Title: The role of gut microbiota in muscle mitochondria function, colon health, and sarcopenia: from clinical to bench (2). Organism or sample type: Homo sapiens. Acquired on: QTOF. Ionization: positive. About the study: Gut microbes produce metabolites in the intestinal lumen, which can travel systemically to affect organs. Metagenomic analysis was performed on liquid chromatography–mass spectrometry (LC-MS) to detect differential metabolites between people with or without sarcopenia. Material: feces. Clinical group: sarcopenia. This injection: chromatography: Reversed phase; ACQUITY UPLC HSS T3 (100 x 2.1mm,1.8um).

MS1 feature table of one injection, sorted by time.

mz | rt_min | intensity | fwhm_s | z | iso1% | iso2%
697.359 | 3.91 | 1.1e3 | 3 | - | - | -
824.481 | 3.91 | 7.4e2 | 3 | - | - | -
294.169 | 3.91 | 5.8e2 | 2 | - | - | -
340.209 | 3.91 | 5.1e2 | 2 | - | - | -
367.701 | 3.91 | 5.0e2 | 2 | - | - | -
370.177 | 3.91 | 4.9e2 | 2 | - | - | -
423.737 | 3.91 | 4.4e2 | 2 | - | - | -
338.967 | 3.91 | 4.1e2 | 24 | - | - | -
348.722 | 3.91 | 1.1e3 | 3 | 2 | 50 | -
359.184 | 3.91 | 6.1e2 | 2 | - | - | -
339.190 | 3.93 | 1.0e3 | 4 | - | - | -
229.191 | 3.94 | 9.0e2 | 2 | - | - | -
528.781 | 3.95 | 2.0e3 | 4 | 2 | 57 | -
404.200 | 3.95 | 1.6e3 | 3 | 2 | 44 | -
512.281 | 3.95 | 1.6e3 | 4 | 2 | 54 | -
801.386 | 3.95 | 1.6e3 | 3 | - | - | -
390.733 | 3.95 | 1.0e3 | 2 | 2 | 43 | -
393.210 | 3.95 | 9.9e2 | 3 | - | - | -
520.266 | 3.95 | 5.9e2 | 3 | - | - | -
251.173 | 3.95 | 4.4e2 | 2 | - | - | -
412.188 | 3.95 | 4.4e2 | 2 | - | - | -
126.091 | 3.95 | 4.3e2 | 6 | - | - | -
113.060 | 3.95 | 3.1e2 | 4 | - | - | -
531.258 | 3.95 | 1.3e3 | 4 | 2 | 55 | -
409.710 | 3.95 | 6.3e2 | 2 | - | - | -
1039.524 | 3.95 | 6.3e2 | 4 | - | - | -
501.289 | 3.95 | 4.3e2 | 3 | - | - | -
372.274 | 3.97 | 3.2e2 | 4 | - | - | -
868.507 | 3.98 | 5.1e2 | 2 | - | - | -
257.258 | 3.98 | 4.4e2 | 3 | - | - | -
761.391 | 3.99 | 1.9e3 | 3 | 1 | 27 | -
384.204 | 3.99 | 1.2e3 | 3 | - | - | -
370.735 | 3.99 | 1.0e3 | 3 | 2 | 35 | -
373.213 | 3.99 | 7.6e2 | 2 | - | - | -
389.714 | 3.99 | 4.3e2 | 2 | - | - | -
220.169 | 3.99 | 3.9e2 | 3 | - | - | -
141.040 | 3.99 | 3.3e2 | 7 | - | - | -
182.082 | 4.00 | 1.4e3 | 3 | - | - | -
736.430 | 4.00 | 1.3e3 | 3 | 1 | 32 | -
363.127 | 4.00 | 6.5e2 | 3 | - | - | -
741.385 | 4.00 | 6.5e2 | 3 | - | - | -
256.054 | 4.00 | 3.2e2 | 2 | - | - | -
553.272 | 4.00 | 1.7e3 | 4 | 2 | 41 | -
202.050 | 4.00 | 1.0e3 | 4 | - | - | -
1083.551 | 4.00 | 8.8e2 | 3 | 1 | 43 | -
164.070 | 4.00 | 7.6e2 | 6 | - | - | -
307.165 | 4.00 | 4.5e2 | 2 | - | - | -
237.060 | 4.00 | 3.8e2 | 2 | - | - | -
534.294 | 4.01 | 1.5e3 | 4 | 2 | 58 | -
542.279 | 4.01 | 5.0e2 | 3 | - | - | -
196.034 | 4.01 | 4.7e2 | 2 | - | - | -
845.411 | 4.02 | 9.4e2 | 3 | - | - | -
273.167 | 4.02 | 6.1e2 | 5 | - | - | -
415.224 | 4.02 | 4.2e2 | 2 | - | - | -
310.164 | 4.02 | 4.0e2 | 2 | - | - | -
426.215 | 4.03 | 9.7e2 | 3 | 2 | 41 | -
412.746 | 4.03 | 5.3e2 | 2 | - | - | -
388.187 | 4.04 | 1.1e3 | 5 | - | - | -
308.149 | 4.04 | 4.2e2 | 2 | - | - | -
177.948 | 4.04 | 2.7e2 | 3 | - | - | -
349.248 | 4.05 | 4.5e2 | 3 | - | - | -
556.307 | 4.05 | 1.6e3 | 4 | 2 | 50 | -
564.292 | 4.05 | 4.6e2 | 3 | - | - | -
575.285 | 4.06 | 1.9e3 | 4 | 2 | 59 | -
406.217 | 4.06 | 1.1e3 | 3 | - | - | -
805.416 | 4.06 | 9.3e2 | 3 | - | - | -
395.226 | 4.06 | 4.9e2 | 2 | - | - | -
414.204 | 4.06 | 3.1e2 | 2 | - | - | -
222.076 | 4.07 | 8.2e2 | 3 | - | - | -
780.456 | 4.07 | 7.6e2 | 3 | - | - | -
392.749 | 4.07 | 6.1e2 | 2 | - | - | -
176.070 | 4.07 | 4.8e2 | 4 | - | - | -
285.054 | 4.07 | 2.7e2 | 2 | - | - | -
244.028 | 4.08 | 8.9e2 | 3 | - | - | -
206.081 | 4.08 | 5.9e2 | 2 | - | - | -
349.118 | 4.08 | 3.5e2 | 2 | - | - | -
448.228 | 4.09 | 7.1e2 | 2 | 2 | 47 | -
889.437 | 4.09 | 4.6e2 | 2 | - | - | -
437.237 | 4.09 | 4.0e2 | 2 | - | - | -
586.305 | 4.10 | 4.4e2 | 3 | - | - | -
578.320 | 4.11 | 1.5e3 | 4 | 2 | 50 | -
109.101 | 4.11 | 7.4e2 | 2 | - | - | -
246.065 | 4.11 | 3.7e2 | 2 | - | - | -
227.113 | 4.12 | 7.0e2 | 3 | - | - | -
425.753 | 4.13 | 1.7e3 | 3 | 2 | 42 | -
849.442 | 4.13 | 4.8e2 | 2 | - | - | -
295.151 | 4.13 | 3.3e2 | 4 | - | - | -
833.469 | 4.14 | 2.0e3 | 2 | 1 | 41 | -
423.275 | 4.14 | 1.9e3 | 3 | 2 | 48 | -
359.157 | 4.14 | 8.1e2 | 5 | - | - | -
337.175 | 4.14 | 7.2e2 | 5 | - | - | -
428.230 | 4.14 | 6.4e2 | 2 | - | - | -
824.480 | 4.15 | 4.9e2 | 2 | - | - | -
467.763 | 4.15 | 1.7e3 | 2 | 2 | 43 | -
465.286 | 4.15 | 1.7e3 | 3 | 2 | 53 | -
600.333 | 4.15 | 1.1e3 | 4 | 2 | 50 | -
917.489 | 4.15 | 1.1e3 | 3 | 1 | 40 | -
214.988 | 4.15 | 3.1e2 | 6 | - | - | -
470.240 | 4.16 | 5.0e2 | 2 | - | - | -
608.317 | 4.16 | 4.0e2 | 3 | - | - | -
